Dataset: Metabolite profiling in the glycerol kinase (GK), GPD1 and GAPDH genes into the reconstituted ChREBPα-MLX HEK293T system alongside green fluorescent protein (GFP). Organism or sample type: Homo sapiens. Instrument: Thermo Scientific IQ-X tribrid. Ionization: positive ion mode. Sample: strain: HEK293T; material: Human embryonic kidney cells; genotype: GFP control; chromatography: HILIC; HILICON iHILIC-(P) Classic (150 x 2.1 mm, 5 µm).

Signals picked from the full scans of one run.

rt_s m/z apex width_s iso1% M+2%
552 346.048 3.8e4 13 - -
554 364.066 5.5e5 8 10 -
554 100.112 1.2e5 44 - -
554 228.087 9.3e4 46 - -
554 188.176 9.3e4 36 - -
554 152.057 5.7e4 8 - -
554 112.087 5.6e4 40 - -
554 332.075 4.1e4 13 - -
554 464.193 3.9e4 8 - -
556 538.084 1.1e5 6 - -
556 117.066 4.5e4 45 - -
556 151.097 3.7e4 60 - -
557 417.163 1.0e5 12 - -
557 712.081 6.3e4 9 - -
557 711.938 4.8e4 8 - -
557 426.092 4.7e4 6 - -
559 348.141 6.6e5 6 15 -
559 334.125 1.3e5 8 - -
559 830.927 1.1e5 9 - -
559 766.933 8.9e4 11 - -
559 228.113 8.3e4 23 - -
559 311.971 7.8e4 6 - -
559 996.611 7.0e4 9 - -
559 442.966 6.9e4 8 - -
559 295.997 5.7e4 6 - -
559 712.009 4.8e4 8 - -
559 906.464 4.4e4 12 - -
559 766.393 3.6e4 12 - -
559 114.071 3.5e4 52 - -
559 426.993 3.4e4 6 - -
560 830.593 5.7e5 6 - -
560 830.510 5.3e5 8 - -
560 261.037 4.8e5 8 - -
560 830.426 4.6e5 8 76 -
560 906.101 3.6e5 6 - -
560 88.112 3.3e5 12 6 -
560 243.027 3.1e5 8 - -
560 905.828 3.0e5 6 - -
560 905.918 3.0e5 9 - -
560 906.010 2.9e5 8 - -
560 158.027 2.8e5 8 - -
560 830.342 2.8e5 9 176 -
560 278.064 2.2e5 8 - -
560 766.779 2.1e5 8 - -
560 905.736 2.0e5 9 - -
560 766.702 2.0e5 8 - -
560 830.843 1.9e5 9 - -
560 377.168 1.9e5 6 - -
560 906.192 1.8e5 9 - -
560 442.148 1.7e5 8 16 -
560 427.096 1.6e5 6 - -
560 830.259 1.6e5 8 - -
560 766.625 1.5e5 8 - -
560 766.548 1.5e5 6 - -
560 375.116 1.5e5 8 - -
560 766.856 1.5e5 11 - -
560 906.283 1.3e5 8 - -
560 830.175 1.2e5 11 - -
560 98.984 1.2e5 8 - -
560 905.645 1.0e5 12 - -
560 767.010 9.5e4 9 - -
560 906.374 9.2e4 8 - -
560 996.509 8.8e4 8 - -
560 311.091 8.7e4 8 - -
560 712.153 8.7e4 12 - -
560 295.151 7.9e4 16 - -
560 996.411 7.2e4 9 - -
560 298.994 7.1e4 6 - -
560 712.296 7.0e4 6 - -
560 767.087 6.8e4 9 - -
560 352.093 6.6e4 8 - -
560 272.154 6.5e4 6 - -
560 767.164 6.0e4 6 - -
560 362.120 5.9e4 6 - -
560 996.309 5.5e4 14 - -
560 219.098 5.5e4 26 - -
560 295.095 4.4e4 8 - -
560 996.209 4.4e4 8 - -
560 359.086 4.3e4 11 - -
560 903.566 4.3e4 9 - -
560 283.019 4.3e4 6 - -
560 97.028 4.2e4 6 - -
560 468.006 4.2e4 6 - -
560 155.011 4.0e4 6 - -
560 352.118 3.7e4 6 - -
560 116.075 3.7e4 6 - -
562 225.016 4.2e5 8 - -
562 127.039 2.4e5 8 - -
562 207.006 1.1e5 8 - -
562 145.097 8.8e4 11 - -
562 333.059 7.9e4 6 - -
562 905.553 4.4e4 6 - -
563 337.172 2.8e5 8 16 -
563 319.114 2.0e5 6 - -
563 481.107 8.1e4 14 26 -
563 790.003 7.7e4 6 - -
563 768.033 5.7e4 5 - -
563 903.735 5.0e4 21 - -
563 802.980 4.4e4 6 - -
565 195.977 9.1e4 8 - -
565 750.070 7.1e4 8 - -
565 781.011 5.7e4 8 - -
565 772.040 5.5e4 8 - -
566 547.000 4.7e5 9 19 15
566 586.977 3.4e5 7 12 -
566 627.950 2.2e5 12 37 25
566 104.103 2.2e5 14 - -
566 309.166 1.5e5 12 - -
566 327.597 1.4e5 9 33 -
566 654.186 1.4e5 9 32 -
566 141.051 1.1e5 9 - -
566 589.010 1.1e5 9 - -
566 127.000 7.7e4 9 - -
566 633.996 6.8e4 7 - -
566 165.051 5.8e4 12 - -
566 115.218 5.3e4 6 - -
566 132.492 5.3e4 7 - -
566 132.495 4.4e4 7 - -
568 545.955 2.9e5 9 14 -
568 97.991 2.0e5 11 - -
568 139.018 1.7e5 11 - -
568 567.929 1.3e5 12 26 30
568 124.041 1.1e5 9 - -
568 592.969 1.1e5 7 43 34
568 127.003 6.3e4 9 - -
568 100.024 5.3e4 11 - -
568 608.947 4.9e4 6 - -
568 654.969 4.7e4 6 - -
568 203.007 4.6e4 9 - -
568 649.973 3.8e4 6 - -
569 82.014 9.6e4 10 - -
569 551.955 8.2e4 12 - -
569 148.036 3.8e4 7 - -
569 103.828 3.5e4 11 - -
571 395.087 6.8e5 7 13 -
571 428.037 3.4e5 18 15 -
571 348.071 2.9e5 25 - -
571 172.061 2.7e5 7 - -
571 834.064 9.6e4 9 - -
571 192.050 5.4e4 6 - -
571 360.141 3.6e4 7 - -
572 247.094 3.4e5 23 9 -
572 812.094 8.1e4 8 - -
572 304.025 6.3e4 8 - -
572 333.059 6.1e4 9 - -
572 104.116 5.9e4 12 - -
572 715.966 5.1e4 6 - -
572 300.156 4.2e4 6 - -
572 347.168 3.7e4 8 - -
572 351.069 3.5e4 9 - -
574 130.050 5.8e5 12 5 -
574 327.080 3.4e5 6 - -
574 90.091 2.8e5 275 - -
574 287.088 2.6e5 8 - -
574 323.091 1.7e5 8 - -
574 84.044 1.3e5 12 - -
574 292.010 1.1e5 8 - -
574 269.077 1.1e5 6 - -
574 263.088 1.1e5 9 - -
574 408.162 1.0e5 8 - -
574 158.045 9.7e4 9 - -
574 264.054 5.7e4 11 - -
574 104.100 5.6e4 15 - -
574 241.082 5.5e4 8 - -
574 182.085 4.4e4 9 - -
575 250.051 1.6e5 8 - -
575 340.082 8.9e4 8 - -
575 273.999 7.7e4 8 - -
575 266.056 5.2e4 6 - -
575 396.141 3.7e4 8 - -
577 744.084 5.2e5 9 24 7
577 854.124 6.2e4 8 - -
577 761.589 5.9e4 29 - -
577 296.499 5.6e4 8 43 -
577 337.053 5.5e4 8 - -
577 334.036 4.7e4 8 - -
577 228.082 4.4e4 14 - -
578 194.085 3.0e5 78 - -
578 228.113 8.7e4 54 - -
578 187.000 3.8e4 9 - -
580 258.110 3.1e5 17 10 -
580 291.083 2.6e5 8 - -
580 645.132 1.5e5 9 27 -
580 162.113 1.2e5 19 - -
580 204.123 9.2e4 20 - -
580 323.070 4.7e4 6 - -
580 202.997 4.4e4 8 - -
582 134.045 3.3e5 8 - -
582 248.077 1.1e5 12 - -
582 174.887 7.5e4 9 - -
582 288.067 6.2e4 9 - -
582 329.039 6.2e4 6 - -
582 352.093 5.8e4 17 - -
582 441.982 5.7e4 6 - -
582 158.913 5.2e4 9 - -
582 212.107 3.8e4 25 - -
583 444.032 5.9e5 8 13 -
583 590.090 2.8e5 8 21 -
583 214.091 2.3e5 68 8 -
583 306.077 1.4e5 14 - -
